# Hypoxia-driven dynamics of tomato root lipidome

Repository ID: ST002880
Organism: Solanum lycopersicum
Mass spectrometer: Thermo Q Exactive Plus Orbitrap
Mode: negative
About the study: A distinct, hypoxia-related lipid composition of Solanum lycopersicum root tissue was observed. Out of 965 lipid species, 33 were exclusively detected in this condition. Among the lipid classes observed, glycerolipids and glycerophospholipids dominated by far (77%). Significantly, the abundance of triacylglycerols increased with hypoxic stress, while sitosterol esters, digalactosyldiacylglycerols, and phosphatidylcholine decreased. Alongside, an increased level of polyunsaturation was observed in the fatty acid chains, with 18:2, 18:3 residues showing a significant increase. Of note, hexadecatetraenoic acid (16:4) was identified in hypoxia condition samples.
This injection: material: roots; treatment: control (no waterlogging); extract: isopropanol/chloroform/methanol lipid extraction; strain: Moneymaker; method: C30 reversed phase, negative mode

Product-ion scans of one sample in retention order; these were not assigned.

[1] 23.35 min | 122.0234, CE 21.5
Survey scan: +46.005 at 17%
122.023:999 | 94.028:371 | 70.508:252 | 112.570:41 | 61.560:35 | 108.256:33 | 113.013:31

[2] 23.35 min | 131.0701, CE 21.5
113.925:999 | 87.044:844 | 131.070:525 | 99.924:317 | 85.064:278 | 113.023:148

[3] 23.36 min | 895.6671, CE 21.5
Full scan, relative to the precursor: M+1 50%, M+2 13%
219.054:999 | 392.089:919 | 280.033:832 | 112.025:812 | 213.945:802 | 666.811:795 | 83.915:743 | 156.879:711 | 104.850:692

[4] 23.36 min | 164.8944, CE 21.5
164.895:999 | 121.028:205 | 71.080:95 | 71.084:68 | 121.066:45 | 71.088:39 | 137.024:27

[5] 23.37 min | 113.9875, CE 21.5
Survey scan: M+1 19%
68.994:999 | 69.998:922 | 113.987:200 | 97.930:141

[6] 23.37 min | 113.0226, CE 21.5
68.994:999

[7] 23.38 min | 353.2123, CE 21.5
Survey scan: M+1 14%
353.212:999 | 70.058:181 | 70.054:61 | 242.066:25 | 112.020:23

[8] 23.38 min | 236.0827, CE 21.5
178.040:999 | 176.024:929 | 70.921:418 | 174.009:339 | 203.940:305 | 204.940:285 | 103.919:271 | 236.084:246 | 91.930:142 | 190.928:96

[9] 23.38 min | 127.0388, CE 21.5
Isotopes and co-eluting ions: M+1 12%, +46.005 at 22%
83.049:999 | 127.039:384 | 99.007:201

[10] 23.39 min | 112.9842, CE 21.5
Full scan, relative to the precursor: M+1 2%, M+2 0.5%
68.994:999 | 112.984:97

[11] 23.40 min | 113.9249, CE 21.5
113.925:999 | 68.994:863 | 69.998:661 | 97.930:138

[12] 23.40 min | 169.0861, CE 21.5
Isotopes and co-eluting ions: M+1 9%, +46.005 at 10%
125.096:999 | 169.086:401 | 125.059:92 | 71.049:84 | 97.065:83 | 123.080:67

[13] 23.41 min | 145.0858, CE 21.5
115.919:999 | 100.932:476 | 116.919:120 | 101.932:67 | 101.059:66 | 83.049:58 | 145.086:53 | 99.924:47 | 116.927:44

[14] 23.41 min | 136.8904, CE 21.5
136.890:999 | 93.033:317 | 114.879:33 | 61.084:31

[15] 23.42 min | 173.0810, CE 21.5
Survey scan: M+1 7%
173.081:999 | 111.080:611 | 129.878:173 | 116.927:67 | 59.012:66 | 115.919:57 | 99.924:51 | 129.091:48 | 129.055:47 | 127.111:41

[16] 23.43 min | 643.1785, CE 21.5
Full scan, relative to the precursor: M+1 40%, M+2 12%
158.974:999 | 115.919:600 | 100.932:195 | 382.274:48 | 178.902:46 | 89.882:40 | 554.196:40

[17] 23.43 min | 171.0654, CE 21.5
127.075:999 | 171.065:412 | 127.111:224 | 111.080:143 | 109.064:131 | 115.919:93 | 153.090:80 | 133.978:71 | 126.141:67

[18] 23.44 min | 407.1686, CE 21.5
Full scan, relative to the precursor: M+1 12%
112.984:999 | 69.962:526 | 68.994:133 | 197.983:54

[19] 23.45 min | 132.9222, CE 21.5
115.919:999 | 132.922:188 | 100.932:64 | 116.920:45

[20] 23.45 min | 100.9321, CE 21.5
100.932:999 | 99.924:361 | 100.925:342 | 100.965:9 | 100.902:7 | 101.023:6 | 100.895:6

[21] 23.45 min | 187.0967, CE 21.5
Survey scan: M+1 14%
187.097:999 | 125.096:532 | 159.893:208 | 158.892:167 | 143.897:127 | 69.893:85 | 142.897:84 | 169.086:32 | 126.099:27 | 99.925:24

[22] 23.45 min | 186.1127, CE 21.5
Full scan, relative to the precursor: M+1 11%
186.113:999 | 125.096:596 | 158.892:198 | 142.897:145 | 139.888:38 | 141.904:32 | 127.888:31

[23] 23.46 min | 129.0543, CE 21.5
85.028:999 | 99.924:527 | 129.054:378 | 101.023:343 | 84.937:187 | 76.024:168 | 74.875:157

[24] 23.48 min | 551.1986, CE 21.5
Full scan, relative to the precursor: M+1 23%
112.984:999 | 68.994:114

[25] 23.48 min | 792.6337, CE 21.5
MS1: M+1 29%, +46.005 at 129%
112.984:999 | 68.994:122

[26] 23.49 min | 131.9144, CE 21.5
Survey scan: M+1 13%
115.919:999 | 99.924:71 | 100.932:69

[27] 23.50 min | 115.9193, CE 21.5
115.919:999 | 99.924:106 | 73.028:6

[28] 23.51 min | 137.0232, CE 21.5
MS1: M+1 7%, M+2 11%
93.033:999 | 137.023:945 | 108.020:143 | 127.006:98

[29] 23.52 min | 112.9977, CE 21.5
68.994:999

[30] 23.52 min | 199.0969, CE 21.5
199.097:999 | 155.107:889 | 156.894:590 | 71.083:417 | 71.086:267 | 110.942:233 | 111.080:229 | 96.925:227 | 155.892:170 | 52.936:149
